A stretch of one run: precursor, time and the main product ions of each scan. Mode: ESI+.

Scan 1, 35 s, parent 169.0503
peak(84.9641, 999)
peak(102.9734, 134)
peak(122.0655, 66)
peak(134.0635, 239)
peak(145.9841, 61)
peak(152.0756, 123)
peak(154.9907, 62)
peak(156.9780, 57)
peak(163.9922, 62)
peak(164.9962, 85)

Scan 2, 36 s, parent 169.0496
peak(84.9638, 999)
peak(100.0815, 72)
peak(102.9745, 235)
peak(120.9845, 66)
peak(124.0765, 89)
peak(134.0639, 235)
peak(150.0575, 67)
peak(154.9896, 75)
peak(156.9806, 81)
peak(163.9951, 170)

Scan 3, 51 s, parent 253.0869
peak(118.0675, 117)
peak(136.0654, 531)
peak(137.0493, 999)
peak(144.0480, 102)
peak(161.0737, 97)
peak(193.0648, 109)
peak(198.9326, 116)
peak(216.9432, 133)
peak(234.9550, 993)
peak(235.9542, 99)

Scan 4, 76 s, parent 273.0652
peak(84.9683, 56)
peak(153.0753, 62)
peak(158.9297, 42)
peak(186.0154, 41)
peak(198.9327, 69)
peak(216.9430, 197)
peak(234.9555, 999)
peak(235.9567, 69)
peak(244.9366, 57)
peak(252.9647, 280)

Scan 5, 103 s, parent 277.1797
peak(100.0799, 136)
peak(118.0907, 117)
peak(136.0795, 63)
peak(198.9342, 124)
peak(213.9281, 61)
peak(216.9448, 116)
peak(234.9546, 999)
peak(235.9564, 90)
peak(236.9525, 68)
peak(252.9655, 341)

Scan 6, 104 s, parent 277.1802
peak(100.0799, 115)
peak(118.0901, 117)
peak(136.0798, 70)
peak(198.9348, 70)
peak(203.9398, 36)
peak(216.9435, 174)
peak(234.9552, 999)
peak(235.9550, 94)
peak(236.9540, 102)
peak(252.9661, 346)

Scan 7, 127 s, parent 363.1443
peak(86.0375, 53)
peak(150.0593, 50)
peak(160.0840, 53)
peak(232.1078, 55)
peak(260.1080, 254)
peak(278.1164, 359)
peak(304.0968, 999)
peak(305.0909, 79)
peak(323.8733, 53)
peak(336.9219, 76)

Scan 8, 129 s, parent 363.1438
peak(111.0579, 50)
peak(205.1017, 54)
peak(260.1070, 241)
peak(261.1120, 67)
peak(278.1165, 354)
peak(304.0959, 999)
peak(305.1014, 111)
peak(310.9179, 74)
peak(320.9055, 66)
peak(337.2075, 89)

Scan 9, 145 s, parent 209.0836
peak(84.9640, 109)
peak(133.9791, 103)
peak(138.9672, 196)
peak(142.9895, 137)
peak(144.0474, 107)
peak(148.0449, 107)
peak(156.9781, 230)
peak(162.0563, 129)
peak(174.9886, 999)
peak(184.9730, 434)

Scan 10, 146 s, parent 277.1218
peak(144.0847, 48)
peak(168.0833, 81)
peak(186.0947, 71)
peak(198.9336, 73)
peak(216.9445, 107)
peak(234.9556, 999)
peak(235.9561, 90)
peak(236.9528, 73)
peak(245.0373, 43)
peak(252.9647, 304)

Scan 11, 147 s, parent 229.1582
peak(70.0711, 183)
peak(72.0857, 334)
peak(84.0863, 132)
peak(86.1012, 441)
peak(116.0749, 999)
peak(123.0480, 141)
peak(149.0627, 141)
peak(174.9892, 73)
peak(175.9898, 57)
peak(200.9493, 77)

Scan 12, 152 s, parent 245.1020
peak(156.0849, 395)
peak(182.0681, 183)
peak(189.1068, 172)
peak(202.0762, 629)
peak(214.0746, 205)
peak(215.0828, 999)
peak(216.0904, 231)
peak(217.0989, 612)
peak(218.1058, 234)
peak(230.1064, 817)

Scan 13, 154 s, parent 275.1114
peak(184.0772, 65)
peak(198.9343, 65)
peak(216.9441, 202)
peak(234.9548, 999)
peak(235.9537, 93)
peak(236.9516, 75)
peak(238.1801, 78)
peak(252.9648, 357)
peak(256.1915, 76)
peak(275.1147, 111)

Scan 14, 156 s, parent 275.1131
peak(162.0589, 999)
peak(208.0630, 135)
peak(220.1728, 161)
peak(234.9547, 719)
peak(238.0426, 194)
peak(238.1845, 335)
peak(252.9663, 196)
peak(254.0374, 134)
peak(256.1918, 146)
peak(275.1141, 173)

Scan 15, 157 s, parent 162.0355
peak(89.0432, 410)
peak(106.0690, 92)
peak(107.0537, 125)
peak(116.0533, 999)
peak(117.0587, 111)
peak(133.0560, 82)
peak(134.0635, 421)
peak(144.0489, 758)
peak(145.0536, 121)
peak(146.0640, 115)

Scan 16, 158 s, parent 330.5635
peak(162.0589, 999)
peak(163.0624, 95)
peak(208.0640, 126)
peak(220.0315, 88)
peak(238.0420, 141)
peak(254.0374, 83)
peak(256.0527, 158)
peak(264.0210, 162)
peak(282.0313, 418)
peak(300.0424, 88)

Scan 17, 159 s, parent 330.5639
peak(162.0589, 999)
peak(163.0619, 100)
peak(208.0641, 109)
peak(220.0318, 84)
peak(238.0417, 143)
peak(254.0376, 78)
peak(256.0526, 154)
peak(264.0214, 164)
peak(282.0316, 403)
peak(300.0428, 78)

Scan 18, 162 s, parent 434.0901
peak(162.0589, 739)
peak(163.0621, 78)
peak(190.0537, 86)
peak(208.0640, 218)
peak(230.0458, 999)
peak(231.0495, 51)
peak(264.0212, 151)
peak(282.0319, 450)
peak(283.0347, 54)
peak(300.0421, 80)

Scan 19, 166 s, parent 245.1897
peak(86.1014, 141)
peak(134.0643, 102)
peak(144.0487, 158)
peak(162.0590, 999)
peak(192.0372, 95)
peak(202.0226, 95)
peak(210.0467, 211)
peak(220.0323, 147)
peak(228.0577, 168)
peak(238.0418, 252)

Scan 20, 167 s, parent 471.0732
peak(120.0478, 101)
peak(162.0594, 281)
peak(176.0607, 258)
peak(178.0759, 161)
peak(262.0187, 151)
peak(282.0334, 170)
peak(295.0976, 999)
peak(296.0994, 159)
peak(313.1080, 142)
peak(397.0504, 141)

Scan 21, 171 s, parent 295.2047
peak(107.0527, 503)
peak(120.0471, 234)
peak(136.0792, 999)
peak(161.1129, 163)
peak(162.0582, 341)
peak(206.1210, 709)
peak(208.0592, 198)
peak(224.0550, 201)
peak(252.0471, 438)
peak(278.1772, 489)

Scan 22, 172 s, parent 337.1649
peak(84.0857, 77)
peak(86.0390, 67)
peak(110.0739, 52)
peak(164.0752, 49)
peak(176.0714, 56)
peak(234.1266, 999)
peak(235.1298, 145)
peak(256.0564, 54)
peak(282.0334, 108)
peak(294.9164, 45)

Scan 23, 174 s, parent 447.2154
peak(117.0376, 41)
peak(145.0327, 285)
peak(146.0354, 51)
peak(147.0478, 39)
peak(149.0642, 59)
peak(175.0436, 116)
peak(177.0582, 999)
peak(178.0611, 126)
peak(311.0947, 71)
peak(359.1146, 39)

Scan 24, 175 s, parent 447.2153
peak(145.0323, 345)
peak(146.0328, 29)
peak(147.0500, 36)
peak(149.0653, 60)
peak(175.0427, 136)
peak(177.0584, 999)
peak(178.0610, 118)
peak(311.0974, 93)
peak(359.1158, 39)
peak(445.2462, 38)

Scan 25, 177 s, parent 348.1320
peak(105.0613, 85)
peak(129.1070, 76)
peak(132.0485, 482)
peak(133.0536, 91)
peak(176.0745, 79)
peak(244.1101, 383)
peak(248.1430, 186)
peak(330.1231, 859)
peak(331.1273, 121)
peak(348.1334, 999)

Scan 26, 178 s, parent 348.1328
peak(105.0612, 125)
peak(129.1055, 129)
peak(132.0489, 680)
peak(176.0750, 115)
peak(188.0953, 122)
peak(244.1102, 495)
peak(248.1421, 335)
peak(330.1228, 985)
peak(331.1272, 167)
peak(348.1331, 999)

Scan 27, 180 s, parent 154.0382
peak(117.0608, 155)
peak(118.0671, 53)
peak(128.0535, 999)
peak(129.0511, 253)
peak(130.0683, 74)
peak(144.0474, 49)
peak(145.0557, 217)
peak(146.0643, 932)

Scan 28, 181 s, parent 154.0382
peak(91.0575, 37)
peak(117.0616, 135)
peak(118.0693, 79)
peak(128.0534, 999)
peak(129.0522, 123)
peak(130.0702, 81)
peak(132.0486, 37)
peak(145.0547, 86)
peak(146.0637, 809)
peak(147.0693, 69)

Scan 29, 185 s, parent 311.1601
peak(136.0434, 999)
peak(146.0642, 116)
peak(162.0596, 73)
peak(220.0310, 56)
peak(238.0418, 56)
peak(240.0563, 59)
peak(248.0273, 57)
peak(266.0370, 87)
peak(284.0203, 85)
peak(311.1579, 165)

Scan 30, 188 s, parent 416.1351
peak(110.0751, 83)
peak(163.0449, 78)
peak(276.2007, 42)
peak(339.2300, 75)
peak(343.1475, 46)
peak(344.1488, 65)
peak(368.2199, 100)
peak(414.1069, 51)
peak(414.2261, 177)
peak(416.1346, 999)

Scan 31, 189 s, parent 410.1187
peak(295.1258, 55)
peak(307.1248, 80)
peak(313.1338, 89)
peak(325.1354, 178)
peak(331.1448, 71)
peak(343.1445, 388)
peak(361.1567, 136)
peak(361.2255, 61)
peak(407.2304, 56)
peak(410.1181, 999)

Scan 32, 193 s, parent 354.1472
peak(130.0688, 669)
peak(150.0585, 999)
peak(152.0749, 888)
peak(163.0909, 462)
peak(164.0744, 316)
peak(225.0908, 368)
peak(249.1040, 310)
peak(275.1209, 259)
peak(281.1331, 334)
peak(293.1326, 287)

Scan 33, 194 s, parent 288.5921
peak(107.0530, 464)
peak(164.0745, 188)
peak(203.0042, 202)
peak(206.1216, 999)
peak(220.0314, 190)
peak(221.0159, 471)
peak(238.0423, 290)
peak(239.0259, 928)
peak(256.0526, 465)
peak(257.0364, 800)

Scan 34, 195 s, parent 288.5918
peak(107.0531, 468)
peak(206.1215, 751)
peak(221.0180, 330)
peak(223.0308, 342)
peak(238.0414, 313)
peak(239.0260, 999)
peak(241.0413, 341)
peak(256.0536, 316)
peak(257.0380, 510)
peak(287.0193, 240)

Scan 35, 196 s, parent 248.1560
peak(84.0852, 261)
peak(107.0527, 141)
peak(112.1144, 139)
peak(155.1219, 507)
peak(205.0205, 232)
peak(209.0417, 191)
peak(210.0719, 138)
peak(223.0311, 503)
peak(225.0941, 999)
peak(241.0413, 406)

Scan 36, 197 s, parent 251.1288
peak(177.0264, 140)
peak(187.0110, 214)
peak(187.0312, 147)
peak(205.0217, 480)
peak(209.0417, 152)
peak(223.0314, 999)
peak(226.0970, 151)
peak(234.9553, 284)
peak(241.0423, 796)
peak(251.1306, 139)

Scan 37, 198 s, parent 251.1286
peak(84.0862, 122)
peak(169.0223, 166)
peak(187.0129, 116)
peak(187.0359, 143)
peak(205.0213, 378)
peak(209.0438, 245)
peak(213.0458, 132)
peak(223.0308, 999)
peak(234.9556, 375)
peak(241.0430, 638)

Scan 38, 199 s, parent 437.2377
peak(84.0847, 28)
peak(110.0758, 30)
peak(156.0812, 21)
peak(209.0450, 18)
peak(246.0321, 19)
peak(251.0983, 20)
peak(269.1093, 69)
peak(287.1208, 124)
peak(305.1319, 141)
peak(437.2381, 999)

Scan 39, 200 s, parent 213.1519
peak(79.0591, 147)
peak(91.0593, 91)
peak(93.0744, 304)
peak(95.0531, 45)
peak(105.0497, 69)
peak(107.0897, 149)
peak(133.1053, 118)
peak(135.1210, 999)
peak(136.1249, 76)
peak(149.1371, 56)

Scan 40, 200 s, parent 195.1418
peak(79.0589, 164)
peak(91.0586, 133)
peak(93.0740, 288)
peak(105.0486, 105)
peak(105.0749, 68)
peak(107.0906, 139)
peak(133.1051, 108)
peak(135.0483, 87)
peak(135.1207, 999)
peak(136.1256, 101)

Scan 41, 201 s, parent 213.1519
peak(79.0588, 173)
peak(91.0594, 106)
peak(93.0742, 363)
peak(95.0532, 55)
peak(105.0483, 64)
peak(107.0899, 179)
peak(133.1050, 141)
peak(135.1205, 999)
peak(136.1239, 74)
peak(149.1364, 62)

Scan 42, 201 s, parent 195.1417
peak(79.0592, 172)
peak(91.0586, 160)
peak(93.0741, 371)
peak(105.0480, 121)
peak(105.0734, 67)
peak(107.0894, 207)
peak(133.1046, 99)
peak(135.0487, 102)
peak(135.1203, 999)
peak(174.9884, 121)

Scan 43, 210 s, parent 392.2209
peak(86.1018, 186)
peak(88.0806, 94)
peak(98.1010, 689)
peak(120.0848, 135)
peak(155.1224, 179)
peak(166.0906, 125)
peak(171.1531, 323)
peak(199.1478, 866)
peak(319.1752, 999)
peak(320.1774, 140)

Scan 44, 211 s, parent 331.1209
peak(121.0692, 75)
peak(123.0480, 361)
peak(149.0636, 999)
peak(150.0676, 96)
peak(152.0751, 114)
peak(161.0636, 296)
peak(165.0574, 92)
peak(177.0582, 50)
peak(259.1179, 64)
peak(295.1000, 88)

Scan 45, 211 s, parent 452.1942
peak(126.0947, 71)
peak(157.9904, 71)
peak(215.1303, 113)
peak(239.1797, 301)
peak(240.1825, 79)
peak(260.0592, 161)
peak(273.1721, 174)
peak(299.1859, 559)
peak(300.1920, 92)
peak(452.1934, 999)

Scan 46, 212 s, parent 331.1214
peak(121.0677, 80)
peak(123.0478, 374)
peak(149.0639, 999)
peak(150.0668, 75)
peak(152.0738, 213)
peak(161.0638, 392)
peak(165.0583, 79)
peak(170.0855, 102)
peak(259.1178, 105)
peak(295.0996, 72)

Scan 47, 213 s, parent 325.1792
peak(83.0895, 214)
peak(124.0803, 237)
peak(126.0955, 296)
peak(136.0795, 927)
peak(137.0637, 179)
peak(152.0749, 196)
peak(164.0744, 999)
peak(165.0639, 121)
peak(182.0856, 322)
peak(247.0909, 117)

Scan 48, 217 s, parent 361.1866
peak(86.1017, 21)
peak(120.0832, 23)
peak(152.0739, 21)
peak(289.1659, 999)
peak(290.1695, 125)
peak(303.1790, 21)
peak(361.1863, 743)

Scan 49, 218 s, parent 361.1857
peak(120.0856, 22)
peak(289.1654, 999)
peak(290.1696, 140)
peak(303.1825, 22)
peak(361.1851, 752)

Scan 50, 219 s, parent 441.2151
peak(98.0641, 353)
peak(147.0475, 481)
peak(157.1121, 254)
peak(204.1046, 300)
peak(206.1218, 173)
peak(225.0935, 672)
peak(267.1040, 353)
peak(285.1152, 303)
peak(292.2052, 214)
peak(441.2153, 999)

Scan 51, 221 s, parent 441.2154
peak(98.0634, 318)
peak(147.0479, 451)
peak(157.1122, 353)
peak(204.1044, 206)
peak(206.1230, 329)
peak(225.0942, 571)
peak(267.1053, 281)
peak(285.1150, 277)
peak(439.2059, 183)
peak(441.2162, 999)

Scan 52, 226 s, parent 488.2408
peak(108.0483, 71)
peak(122.0635, 150)
peak(126.0594, 80)
peak(138.0590, 228)
peak(166.0541, 999)
peak(167.0574, 92)
peak(170.1207, 61)
peak(243.0907, 74)
peak(295.1678, 102)
peak(488.2405, 202)

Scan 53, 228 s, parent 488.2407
peak(108.0486, 96)
peak(122.0641, 160)
peak(126.0593, 105)
peak(138.0574, 251)
peak(166.0535, 999)
peak(166.0914, 98)
peak(167.0570, 106)
peak(243.0911, 210)
peak(295.1652, 138)
peak(488.2400, 269)

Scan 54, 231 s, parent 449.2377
peak(146.0862, 41)
peak(180.1054, 38)
peak(206.1211, 27)
peak(240.0868, 27)
peak(349.1701, 25)
peak(363.1528, 30)
peak(363.1767, 35)
peak(377.2167, 952)
peak(378.2220, 190)
peak(449.2380, 999)

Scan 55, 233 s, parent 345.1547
peak(120.0860, 100)
peak(137.0625, 71)
peak(144.0859, 69)
peak(147.1161, 70)
peak(162.0595, 93)
peak(273.1346, 856)
peak(287.1501, 80)
peak(299.1057, 153)
peak(327.1028, 75)
peak(345.1560, 999)

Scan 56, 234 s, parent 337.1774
peak(124.0797, 111)
peak(136.0796, 351)
peak(138.0966, 41)
peak(152.0758, 24)
peak(164.0744, 999)
peak(165.0771, 88)
peak(181.1016, 42)
peak(182.0854, 166)
peak(277.1603, 23)
peak(323.1646, 29)

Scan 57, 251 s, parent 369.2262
peak(119.0884, 84)
peak(123.0824, 69)
peak(145.1044, 74)
peak(148.0846, 67)
peak(150.0958, 77)
peak(157.1034, 133)
peak(171.1206, 105)
peak(257.1069, 77)
peak(367.2120, 679)
peak(369.2260, 999)

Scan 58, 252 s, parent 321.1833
peak(108.0849, 618)
peak(126.0953, 291)
peak(136.0795, 809)
peak(148.0791, 516)
peak(150.0953, 999)
peak(166.0904, 375)
peak(168.1057, 562)
peak(178.0898, 333)
peak(194.0847, 365)
peak(196.0999, 240)

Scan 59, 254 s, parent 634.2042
peak(518.2297, 34)
peak(522.2480, 27)
peak(534.2211, 224)
peak(535.2247, 67)
peak(536.2366, 999)
peak(537.2408, 321)
peak(538.2392, 91)
peak(552.2292, 48)
peak(554.2476, 82)
peak(555.2465, 32)

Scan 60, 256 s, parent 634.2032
peak(345.1465, 32)
peak(518.2277, 31)
peak(522.2488, 31)
peak(534.2210, 149)
peak(535.2237, 39)
peak(536.2362, 999)
peak(537.2394, 295)
peak(538.2383, 80)
peak(552.2325, 31)
peak(554.2480, 91)

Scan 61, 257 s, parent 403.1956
peak(121.1044, 30)
peak(273.1715, 117)
peak(274.1707, 21)
peak(331.1744, 999)
peak(332.1792, 150)
peak(333.1782, 38)
peak(345.1915, 97)
peak(357.1634, 39)
peak(401.2859, 25)
peak(403.1965, 839)

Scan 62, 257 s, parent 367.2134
peak(110.0645, 126)
peak(124.0786, 149)
peak(126.0971, 142)
peak(134.1010, 121)
peak(166.1278, 102)
peak(194.1188, 88)
peak(343.0645, 121)
peak(349.2029, 86)
peak(365.1944, 197)
peak(367.2102, 999)

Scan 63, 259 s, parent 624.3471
peak(343.1688, 95)
peak(344.1754, 85)
peak(394.2148, 51)
peak(438.2058, 42)
peak(466.2359, 999)
peak(467.2421, 642)
peak(468.2496, 333)
peak(469.2514, 82)
peak(591.3201, 338)
peak(592.3226, 125)

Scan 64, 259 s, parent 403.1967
peak(107.0524, 41)
peak(107.0923, 46)
peak(147.1217, 48)
peak(153.0939, 46)
peak(157.1056, 42)
peak(273.1712, 127)
peak(331.1746, 999)
peak(332.1759, 159)
peak(345.1891, 171)
peak(403.1962, 991)

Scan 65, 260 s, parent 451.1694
peak(84.0860, 158)
peak(110.0749, 371)
peak(156.0816, 385)
peak(351.1855, 203)
peak(369.0667, 768)
peak(376.2059, 219)
peak(387.0761, 999)
peak(388.0800, 246)
peak(435.2863, 201)
peak(448.2242, 245)

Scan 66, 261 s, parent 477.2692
peak(229.0805, 54)
peak(247.0904, 102)
peak(351.1859, 162)
peak(352.1908, 48)
peak(369.1971, 97)
peak(405.2480, 779)
peak(406.2518, 190)
peak(433.1597, 41)
peak(451.1697, 66)
peak(477.2694, 999)

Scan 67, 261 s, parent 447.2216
peak(110.0753, 53)
peak(138.0956, 49)
peak(317.1951, 91)
peak(324.1484, 54)
peak(369.0671, 219)
peak(369.1899, 57)
peak(375.2018, 999)
peak(376.2048, 165)
peak(387.0763, 269)
peak(447.2233, 804)

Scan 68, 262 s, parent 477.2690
peak(247.0885, 51)
peak(325.1533, 23)
peak(351.1877, 90)
peak(352.1907, 37)
peak(369.1983, 64)
peak(405.2481, 818)
peak(406.2515, 202)
peak(433.1617, 24)
peak(451.1703, 28)
peak(477.2693, 999)

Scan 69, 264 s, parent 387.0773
peak(107.0910, 461)
peak(180.1098, 486)
peak(317.1594, 463)
peak(317.1974, 999)
peak(343.1507, 322)
peak(369.0694, 513)
peak(385.0358, 572)
peak(385.1849, 539)
peak(385.2273, 308)
peak(387.0810, 819)

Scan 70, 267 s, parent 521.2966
peak(147.1195, 20)
peak(255.1753, 30)
peak(378.1593, 43)
peak(449.2751, 536)
peak(450.2784, 166)
peak(451.2796, 23)
peak(519.2527, 34)
peak(519.2894, 37)
peak(519.3287, 51)
peak(521.2956, 999)

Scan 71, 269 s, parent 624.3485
peak(344.1760, 110)
peak(373.1789, 281)
peak(466.2361, 999)
peak(467.2416, 442)
peak(468.2498, 490)
peak(469.2558, 112)
peak(499.2677, 119)
peak(591.3191, 370)
peak(592.3252, 130)
peak(593.3342, 191)

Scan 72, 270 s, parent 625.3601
peak(344.1756, 170)
peak(373.1781, 263)
peak(466.2368, 999)
peak(467.2411, 420)
peak(468.2510, 573)
peak(469.2544, 181)
peak(499.2709, 175)
peak(591.3211, 410)
peak(592.3223, 131)
peak(593.3353, 259)

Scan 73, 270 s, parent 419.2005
peak(191.0657, 248)
peak(209.0734, 258)
peak(249.1051, 510)
peak(273.1722, 449)
peak(307.1471, 421)
peak(345.1919, 999)
peak(347.1788, 677)
peak(416.3379, 273)
peak(417.2112, 638)
peak(419.1993, 803)

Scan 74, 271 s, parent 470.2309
peak(110.0770, 91)
peak(156.0808, 116)
peak(261.1230, 45)
peak(345.1473, 999)
peak(346.1511, 213)
peak(349.1731, 67)
peak(351.1917, 68)
peak(367.1804, 58)
peak(369.1994, 77)
peak(468.3098, 119)

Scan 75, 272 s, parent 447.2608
peak(110.0754, 48)
peak(124.0793, 100)
peak(140.1116, 73)
peak(156.0802, 34)
peak(253.1960, 44)
peak(351.1863, 41)
peak(375.2392, 968)
peak(376.2432, 201)
peak(445.2648, 41)
peak(447.2602, 999)

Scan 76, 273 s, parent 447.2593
peak(124.0793, 73)
peak(134.0312, 32)
peak(140.1108, 61)
peak(156.0815, 26)
peak(253.1954, 49)
peak(351.1861, 36)
peak(375.2376, 946)
peak(376.2405, 180)
peak(445.2620, 27)
peak(447.2589, 999)

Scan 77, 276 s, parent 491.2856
peak(247.0883, 42)
peak(349.1704, 31)
peak(351.1869, 103)
peak(367.1809, 29)
peak(369.1979, 123)
peak(387.2065, 36)
peak(419.2637, 714)
peak(420.2677, 168)
peak(489.3198, 31)
peak(491.2847, 999)

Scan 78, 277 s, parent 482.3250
peak(110.0758, 596)
peak(111.0793, 53)
peak(156.0807, 999)
peak(157.0845, 65)
peak(331.1692, 98)
peak(358.1572, 115)
peak(359.1613, 357)
peak(360.1691, 92)
peak(480.3092, 91)
peak(482.3246, 328)

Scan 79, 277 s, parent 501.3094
peak(98.1009, 256)
peak(217.1719, 380)
peak(229.1567, 173)
peak(245.1680, 999)
peak(273.1640, 400)
peak(317.0682, 177)
peak(462.2734, 162)
peak(463.2731, 158)
peak(498.3230, 229)
peak(499.3186, 223)

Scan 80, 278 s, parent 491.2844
peak(351.1858, 63)
peak(367.1313, 47)
peak(367.1822, 22)
peak(369.1979, 77)
peak(387.2093, 23)
peak(419.2639, 741)
peak(420.2681, 173)
peak(421.2703, 38)
peak(489.3171, 23)
peak(491.2850, 999)

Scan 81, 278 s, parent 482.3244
peak(110.0756, 500)
peak(156.0808, 999)
peak(157.0841, 82)
peak(299.1448, 69)
peak(331.1674, 154)
peak(358.1521, 130)
peak(359.1639, 682)
peak(360.1668, 143)
peak(480.3077, 107)
peak(482.3264, 372)

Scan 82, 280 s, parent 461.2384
peak(228.0515, 77)
peak(271.1284, 55)
peak(331.2146, 106)
peak(389.2180, 779)
peak(390.2198, 150)
peak(403.2308, 63)
peak(459.1716, 65)
peak(459.2399, 70)
peak(459.2781, 80)
peak(461.2362, 999)

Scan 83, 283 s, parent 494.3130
peak(245.1567, 740)
peak(258.1888, 633)
peak(287.1674, 999)
peak(304.1928, 443)
peak(312.1980, 762)
peak(313.1855, 386)
peak(330.2098, 462)
peak(419.2611, 542)
peak(491.2843, 693)
peak(492.2870, 413)

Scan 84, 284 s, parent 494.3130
peak(136.0803, 214)
peak(245.1580, 513)
peak(258.1880, 394)
peak(287.1672, 681)
peak(312.1997, 999)
peak(313.1866, 394)
peak(330.2087, 543)
peak(376.2148, 254)
peak(419.2643, 288)
peak(491.2853, 312)

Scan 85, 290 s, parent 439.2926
peak(103.0794, 246)
peak(121.1065, 44)
peak(131.0744, 999)
peak(132.0781, 97)
peak(137.0645, 173)
peak(149.1009, 48)
peak(278.2183, 46)
peak(335.1885, 48)
peak(437.2571, 110)
peak(439.2899, 45)

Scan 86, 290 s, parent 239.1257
peak(115.0129, 181)
peak(125.0583, 149)
peak(133.0214, 325)
peak(134.0645, 348)
peak(151.0301, 221)
peak(154.0800, 999)
peak(174.0950, 869)
peak(191.0627, 276)
peak(203.1158, 296)
peak(209.0729, 232)

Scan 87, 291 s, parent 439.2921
peak(103.0801, 331)
peak(131.0744, 999)
peak(132.0786, 105)
peak(137.0642, 459)
peak(179.0381, 68)
peak(308.0695, 140)
peak(351.0892, 90)
peak(353.2169, 62)
peak(371.2122, 64)
peak(437.2257, 66)

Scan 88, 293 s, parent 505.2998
peak(351.1878, 15)
peak(355.2681, 102)
peak(356.2676, 26)
peak(373.2743, 19)
peak(411.2514, 20)
peak(433.2789, 631)
peak(434.2825, 169)
peak(503.3092, 29)
peak(503.3315, 35)
peak(505.2999, 999)

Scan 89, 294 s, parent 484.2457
peak(317.0676, 45)
peak(345.1464, 176)
peak(346.1508, 50)
peak(359.1628, 999)
peak(360.1669, 267)
peak(361.1690, 35)
peak(371.2593, 36)
peak(447.1779, 40)
peak(465.1819, 37)
peak(484.2505, 30)

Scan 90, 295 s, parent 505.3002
peak(355.2639, 66)
peak(356.2700, 23)
peak(373.2760, 21)
peak(411.2495, 22)
peak(433.2788, 630)
peak(434.2827, 149)
peak(435.2849, 29)
peak(503.3014, 33)
peak(503.3359, 34)
peak(505.3002, 999)

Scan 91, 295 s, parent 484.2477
peak(317.0702, 59)
peak(345.1488, 146)
peak(359.1631, 999)
peak(360.1665, 342)
peak(361.1732, 51)
peak(371.2581, 83)
peak(447.1764, 68)
peak(464.2855, 54)
peak(465.1819, 54)
peak(482.3224, 69)

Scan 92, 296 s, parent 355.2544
peak(105.0744, 151)
peak(109.1061, 116)
peak(119.0890, 137)
peak(133.1049, 149)
peak(159.1202, 163)
peak(173.1335, 119)
peak(199.1529, 116)
peak(213.1661, 187)
peak(353.2300, 201)
peak(355.2526, 999)

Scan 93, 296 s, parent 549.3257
peak(381.3186, 38)
peak(399.3302, 23)
peak(455.3162, 25)
peak(473.3264, 20)
peak(477.3052, 373)
peak(478.3077, 113)
peak(546.3156, 21)
peak(546.3445, 23)
peak(547.3607, 125)
peak(549.3265, 999)

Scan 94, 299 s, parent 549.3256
peak(355.2630, 33)
peak(427.1972, 43)
peak(445.2031, 48)
peak(455.3127, 28)
peak(463.2141, 29)
peak(477.3054, 302)
peak(478.3069, 90)
peak(546.3447, 27)
peak(547.3602, 214)
peak(549.3270, 999)

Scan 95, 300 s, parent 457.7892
peak(147.1203, 60)
peak(149.0997, 222)
peak(159.1222, 64)
peak(351.1860, 86)
peak(355.2666, 146)
peak(389.2535, 999)
peak(390.2560, 110)
peak(429.2336, 63)
peak(431.2657, 111)
peak(447.2453, 132)

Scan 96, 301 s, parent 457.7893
peak(149.1009, 265)
peak(159.1203, 95)
peak(351.1870, 95)
peak(355.2650, 173)
peak(389.2531, 999)
peak(390.2570, 80)
peak(429.2342, 91)
peak(431.2661, 96)
peak(447.2460, 140)
peak(455.2630, 116)

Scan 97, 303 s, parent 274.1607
peak(105.0742, 241)
peak(133.1061, 187)
peak(135.1207, 178)
peak(145.1051, 184)
peak(159.1214, 251)
peak(161.1360, 178)
peak(200.1176, 229)
peak(206.1174, 510)
peak(215.1228, 601)
peak(224.1292, 999)

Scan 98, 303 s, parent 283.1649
peak(105.0739, 168)
peak(159.1217, 266)
peak(187.1112, 225)
peak(197.1129, 153)
peak(200.1180, 207)
peak(206.1183, 510)
peak(215.1230, 639)
peak(224.1290, 999)
peak(233.1345, 258)
peak(269.1093, 194)

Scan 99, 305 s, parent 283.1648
peak(105.0742, 151)
peak(145.1048, 176)
peak(159.1210, 213)
peak(187.1098, 167)
peak(197.1129, 169)
peak(200.1169, 230)
peak(206.1184, 486)
peak(215.1232, 631)
peak(224.1289, 999)
peak(233.1342, 219)

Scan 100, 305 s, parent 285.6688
peak(145.1056, 123)
peak(159.1208, 210)
peak(197.1120, 124)
peak(200.1172, 147)
peak(206.1182, 378)
peak(215.1236, 687)
peak(224.1284, 999)
peak(233.1345, 358)
peak(269.1087, 139)
peak(271.1255, 129)

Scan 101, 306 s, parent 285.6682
peak(105.0744, 137)
peak(159.1209, 194)
peak(187.1091, 138)
peak(200.1187, 175)
peak(206.1182, 368)
peak(215.1235, 647)
peak(224.1291, 999)
peak(233.1333, 314)
peak(269.1099, 159)
peak(271.1255, 137)

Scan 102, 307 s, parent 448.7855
peak(121.1056, 200)
peak(124.0442, 201)
peak(145.1048, 195)
peak(147.1223, 225)
peak(159.1202, 310)
peak(255.2096, 245)
peak(355.2659, 431)
peak(411.2224, 219)
peak(429.2343, 455)
peak(447.2459, 999)

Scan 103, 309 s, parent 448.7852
peak(124.0806, 140)
peak(140.1109, 105)
peak(147.1204, 83)
peak(159.1211, 153)
peak(355.2654, 297)
peak(356.2695, 84)
peak(411.2248, 96)
peak(429.2330, 271)
peak(430.2374, 80)
peak(447.2441, 999)

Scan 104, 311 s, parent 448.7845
peak(124.0799, 376)
peak(140.1106, 241)
peak(159.1214, 127)
peak(253.1941, 141)
peak(355.2651, 261)
peak(356.2710, 108)
peak(411.2224, 99)
peak(429.2339, 320)
peak(446.2676, 159)
peak(447.2449, 999)

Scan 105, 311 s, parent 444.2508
peak(122.0638, 215)
peak(124.0798, 175)
peak(138.0955, 999)
peak(139.0993, 120)
peak(140.1114, 312)
peak(207.1525, 132)
peak(235.1473, 80)
peak(251.1795, 543)
peak(279.1714, 91)
peak(444.2520, 222)

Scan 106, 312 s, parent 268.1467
peak(131.0062, 152)
peak(133.0203, 236)
peak(134.0652, 343)
peak(147.1218, 142)
peak(153.0705, 148)
peak(154.0791, 843)
peak(174.0950, 999)
peak(203.1158, 621)
peak(209.0715, 235)
peak(232.1367, 219)

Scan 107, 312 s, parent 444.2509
peak(122.0639, 209)
peak(124.0801, 184)
peak(138.0956, 999)
peak(140.1113, 211)
peak(207.1527, 161)
peak(251.1794, 372)
peak(252.1816, 85)
peak(279.1721, 94)
peak(429.2341, 90)
peak(444.2508, 185)

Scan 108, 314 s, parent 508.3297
peak(245.1568, 460)
peak(258.1910, 396)
peak(287.1692, 688)
peak(312.2007, 999)
peak(313.1976, 230)
peak(344.2238, 454)
peak(390.2328, 327)
peak(413.2701, 292)
peak(505.3363, 793)
peak(506.3411, 476)

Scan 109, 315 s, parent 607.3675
peak(289.1575, 21)
peak(301.1580, 18)
peak(467.2461, 20)
peak(480.2529, 20)
peak(485.2612, 59)
peak(486.2637, 25)
peak(535.3472, 243)
peak(536.3491, 69)
peak(605.3255, 29)
peak(607.3677, 999)

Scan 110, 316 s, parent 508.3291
peak(118.0898, 312)
peak(245.1563, 584)
peak(258.1897, 397)
peak(287.1686, 685)
peak(312.1999, 999)
peak(330.2086, 261)
peak(355.2658, 252)
peak(413.2733, 501)
peak(505.3376, 388)
peak(506.3377, 310)

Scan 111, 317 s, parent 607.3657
peak(166.0882, 28)
peak(301.1625, 29)
peak(467.2479, 22)
peak(480.2437, 28)
peak(485.2621, 48)
peak(487.2722, 29)
peak(535.3461, 167)
peak(536.3503, 46)
peak(605.3600, 33)
peak(607.3676, 999)

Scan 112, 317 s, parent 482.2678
peak(158.1003, 66)
peak(169.1366, 36)
peak(176.1109, 150)
peak(188.1471, 69)
peak(289.1939, 135)
peak(317.1830, 194)
peak(335.1922, 999)
peak(336.1951, 170)
peak(353.2027, 834)
peak(354.2064, 130)

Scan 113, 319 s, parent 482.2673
peak(158.1000, 52)
peak(176.1110, 122)
peak(188.1478, 59)
peak(289.1948, 117)
peak(317.1834, 175)
peak(318.1853, 33)
peak(335.1923, 999)
peak(336.1957, 152)
peak(353.2034, 773)
peak(354.2076, 124)

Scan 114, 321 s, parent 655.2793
peak(177.0583, 15)
peak(266.1112, 18)
peak(301.1539, 20)
peak(520.2361, 14)
peak(532.2310, 14)
peak(596.2672, 14)
peak(651.3937, 20)
peak(652.3964, 98)
peak(653.3976, 41)
peak(655.2791, 999)

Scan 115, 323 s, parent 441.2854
peak(149.0989, 37)
peak(317.1808, 211)
peak(318.1843, 42)
peak(333.1782, 54)
peak(335.1922, 999)
peak(336.1970, 215)
peak(353.2025, 803)
peak(354.2085, 144)
peak(399.2033, 46)
peak(441.2841, 563)

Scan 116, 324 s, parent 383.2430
peak(135.0838, 105)
peak(151.0788, 259)
peak(163.0793, 220)
peak(275.2040, 168)
peak(292.2303, 125)
peak(346.2770, 379)
peak(350.3082, 397)
peak(363.3042, 325)
peak(367.3344, 235)
peak(383.2428, 999)

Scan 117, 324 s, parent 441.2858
peak(149.1001, 49)
peak(268.2151, 44)
peak(317.1826, 164)
peak(333.1769, 44)
peak(335.1922, 999)
peak(336.1958, 176)
peak(353.2027, 745)
peak(354.2069, 128)
peak(399.2032, 42)
peak(441.2839, 724)

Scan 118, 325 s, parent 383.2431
peak(135.0846, 125)
peak(151.0797, 258)
peak(163.0788, 234)
peak(275.2037, 155)
peak(292.2306, 104)
peak(346.2766, 346)
peak(350.3081, 409)
peak(363.3036, 285)
peak(367.3353, 189)
peak(383.2429, 999)

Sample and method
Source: Mus musculus
MS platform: impact
Study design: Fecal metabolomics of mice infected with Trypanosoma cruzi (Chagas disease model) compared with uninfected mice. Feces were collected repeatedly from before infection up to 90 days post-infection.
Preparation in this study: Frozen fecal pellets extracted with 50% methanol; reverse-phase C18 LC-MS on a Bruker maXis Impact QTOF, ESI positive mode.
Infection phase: post
Health: Chagas disease (infected)
Latitude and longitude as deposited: 32.84 N, 117.26 W
Method: LC-MS C18 positive ESI, maXis Impact
Treatment: Trypanosoma cruzi infection (CL+Luc)
Time: day 24 post-infection
Extract: 50% methanol
Material: feces
